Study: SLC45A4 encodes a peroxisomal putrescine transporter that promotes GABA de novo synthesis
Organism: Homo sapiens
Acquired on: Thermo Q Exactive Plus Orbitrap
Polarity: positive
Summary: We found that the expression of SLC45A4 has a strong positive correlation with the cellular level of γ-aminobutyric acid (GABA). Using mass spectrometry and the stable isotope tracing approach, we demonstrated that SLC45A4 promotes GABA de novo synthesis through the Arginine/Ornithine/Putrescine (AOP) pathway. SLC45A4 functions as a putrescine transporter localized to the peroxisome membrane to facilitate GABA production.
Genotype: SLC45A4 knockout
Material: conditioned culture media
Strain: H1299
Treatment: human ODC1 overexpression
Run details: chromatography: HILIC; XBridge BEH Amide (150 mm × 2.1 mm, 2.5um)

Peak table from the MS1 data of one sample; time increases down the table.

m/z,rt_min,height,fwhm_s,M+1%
448.276,17.55,4.8e4,27,-
109.102,17.57,4.6e4,11,-
272.171,17.58,2.2e5,327,-
206.078,17.58,4.5e4,11,-
140.002,17.60,5.9e4,107,-
407.262,17.61,4.6e4,9,-
222.006,17.61,6.3e4,56,-
200.989,17.61,5.9e4,92,-
503.330,17.62,5.9e4,7,-
301.205,17.63,1.3e5,360,-
520.334,17.63,9.4e4,273,-
606.370,17.63,6.9e4,33,-
437.291,17.63,1.2e5,171,-
680.443,17.64,8.4e4,241,-
116.090,17.64,9.7e4,68,-
415.780,17.65,5.1e4,19,-
280.175,17.65,4.6e4,10,-
200.023,17.66,6.2e4,94,-
180.139,17.69,4.6e4,7,-
592.391,17.70,1.2e5,271,-
280.955,17.70,5.1e4,54,-
202.108,17.70,4.7e4,9,-
370.244,17.73,6.8e4,355,-
186.149,17.74,4.5e4,36,-
393.767,17.74,4.5e4,2,-
189.074,17.76,2.6e5,513,-
211.097,17.76,8.6e4,43,-
438.380,17.76,4.9e4,15,-
373.176,17.76,4.9e4,12,-
351.178,17.76,4.5e4,30,-
247.227,17.77,8.5e4,30,-
399.178,17.77,5.7e4,69,-
169.127,17.77,1.1e5,370,-
272.259,17.77,5.6e4,141,-
256.155,17.80,8.9e4,147,-
306.301,17.80,4.9e4,8,-
402.212,17.80,4.5e4,7,-
264.254,17.80,1.0e5,32,-
228.150,17.80,7.4e4,28,-
246.170,17.81,5.0e4,23,-
141.066,17.81,4.5e4,13,-
282.191,17.82,8.6e4,364,-
437.793,17.82,5.5e4,7,-
95.086,17.82,5.1e4,39,-
212.129,17.82,5.1e4,53,-
181.122,17.82,4.6e4,17,-
406.280,17.83,1.5e5,83,-
304.285,17.83,1.4e5,35,-
372.260,17.83,7.1e4,187,-
318.264,17.83,6.4e4,195,-
366.140,17.83,4.9e4,4,-
286.249,17.83,4.8e4,10,-
194.139,17.83,4.8e4,35,-
416.286,17.83,1.1e5,179,-
213.153,17.83,6.7e4,603,-
227.212,17.83,6.6e4,45,-
239.164,17.83,5.4e4,30,-
394.353,17.83,4.6e4,7,-
384.208,17.84,2.3e5,105,-
257.179,17.84,1.1e5,418,-
276.196,17.84,5.1e4,121,-
301.141,17.84,5.0e4,16,-
311.206,17.84,1.6e5,438,-
214.180,17.84,5.7e4,28,-
109.102,17.84,5.0e4,8,-
250.179,17.84,4.9e4,23,-
280.175,17.84,4.5e4,4,-
350.327,17.85,5.3e4,20,-
203.934,17.86,6.6e4,32,-
240.196,17.86,5.7e4,30,-
344.207,17.86,5.6e4,37,-
186.149,17.86,5.0e4,192,-
355.233,17.87,8.4e4,204,-
302.269,17.87,6.5e4,142,-
180.160,17.87,5.7e4,65,-
284.295,17.87,5.2e4,8,-
255.207,17.87,4.8e4,17,-
163.133,17.87,2.0e5,234,-
179.128,17.87,5.5e4,14,-
328.212,17.87,5.1e4,11,-
222.062,17.87,4.9e4,25,-
278.212,17.88,6.4e4,126,-
196.133,17.88,5.4e4,68,-
366.140,17.88,4.7e4,10,-
238.165,17.89,7.1e4,445,-
230.248,17.90,1.5e5,22,-
214.144,17.90,9.3e4,171,-
413.266,17.90,9.2e4,9,-
110.061,17.90,7.6e4,829,-
235.181,17.90,5.0e4,6,-
393.298,17.90,3.0e5,8,26
261.110,17.90,2.6e5,56,-
365.136,17.90,1.9e5,75,-
416.374,17.90,8.8e4,10,-
414.270,17.90,6.9e4,128,-
174.149,17.90,6.4e4,279,-
337.105,17.91,2.0e5,103,-
184.133,17.91,7.3e4,177,-
244.227,17.91,6.8e4,43,-
227.176,17.91,6.2e4,165,-
228.160,17.91,5.0e4,43,-
306.264,17.91,5.0e4,11,-
289.293,17.92,7.6e4,23,-
384.326,17.92,5.4e4,8,-
449.338,17.92,4.7e4,6,-
197.128,17.92,4.7e4,63,-
389.346,17.93,1.5e5,8,-
180.102,17.93,9.9e4,247,-
226.165,17.93,4.5e4,62,-
240.181,17.94,7.5e4,353,-
150.092,17.94,5.6e4,48,-
210.185,17.95,5.6e4,24,-
123.092,17.95,4.7e4,37,-
233.079,17.95,1.1e5,34,-
109.102,17.95,4.5e4,5,-
198.149,17.96,1.1e5,169,-
107.967,17.97,4.6e4,39,-
477.369,17.98,8.5e4,8,-
441.298,17.98,1.7e5,9,30
253.191,18.00,4.9e4,15,-
241.148,18.00,4.7e4,51,-
123.100,18.00,1.3e5,34,-
489.399,18.01,7.7e4,7,-
151.087,18.01,5.9e4,157,-
552.197,18.02,4.8e4,4,-
488.395,18.03,2.3e5,9,-
233.100,18.03,6.1e4,89,-
304.300,18.03,5.6e4,14,-
156.139,18.03,1.8e5,275,-
284.331,18.04,5.3e4,13,-
195.186,18.04,5.2e4,24,-
197.968,18.05,5.5e4,57,-
425.363,18.05,4.8e4,6,-
109.102,18.05,4.8e4,21,-
469.329,18.07,5.6e4,8,-
447.347,18.08,2.1e5,8,-
162.092,18.09,5.1e4,43,-
244.264,18.09,1.7e5,19,-
448.351,18.10,8.1e4,8,-
240.885,18.10,6.2e4,47,-
154.123,18.12,8.0e4,136,-
163.983,18.14,5.4e4,48,-
219.175,18.19,6.1e4,27,-
139.095,18.19,4.5e4,44,-
202.180,18.19,2.0e5,175,-
200.201,18.22,7.3e4,40,-
299.110,18.24,1.3e5,95,-
269.979,18.26,4.5e4,48,-
214.253,18.27,5.0e4,14,-
610.185,18.29,7.8e4,9,60
490.426,18.29,4.6e4,7,-
681.484,18.33,2.2e5,12,-
663.454,18.33,1.3e5,12,-
722.511,18.33,9.1e4,12,-
368.425,18.33,8.8e4,23,-
721.507,18.36,2.0e5,11,-
682.487,18.36,6.0e4,11,-
664.457,18.36,6.7e4,12,-
685.204,18.40,9.6e4,11,-
684.203,18.43,1.7e5,11,-
686.202,18.44,7.6e4,11,-
214.984,18.45,1.3e5,242,-
158.191,18.47,6.5e4,38,-
624.237,18.50,5.3e4,11,-
760.221,18.60,1.2e5,12,51
628.375,18.60,8.0e4,14,-
758.222,18.64,2.0e5,14,75
698.255,18.70,1.8e5,16,69
257.190,18.73,5.5e4,105,-
833.242,18.79,8.7e4,22,-
834.240,18.84,7.3e4,23,-
325.213,18.87,4.8e4,135,-
392.265,18.87,7.7e4,83,-
256.264,18.90,1.3e5,111,-
832.241,18.90,1.1e5,19,-
238.180,18.90,8.1e4,179,-
284.295,18.91,7.3e4,125,-
182.191,18.92,1.2e5,50,-
237.160,18.92,8.0e4,93,-
195.114,18.93,1.1e5,189,-
130.159,18.93,2.8e5,160,-
182.139,18.95,4.7e4,204,-
179.118,18.96,6.1e4,176,-
144.175,18.97,8.9e4,114,-
204.102,18.98,4.9e4,162,-
199.073,18.99,1.2e5,175,-
772.274,18.99,1.0e5,24,77
228.071,19.01,7.3e4,156,-
210.041,19.03,1.1e5,169,-
357.096,19.03,5.7e4,143,-
386.074,19.04,5.5e4,166,-
774.273,19.04,5.4e4,30,-
326.196,19.04,5.3e4,142,-
250.180,19.04,4.6e4,121,-
84.056,19.09,6.4e4,147,-
279.074,19.10,1.2e5,178,-
267.196,19.11,4.5e4,191,-
266.175,19.13,4.9e4,187,-
103.087,19.15,1.0e5,162,-
470.155,19.15,5.1e4,120,-
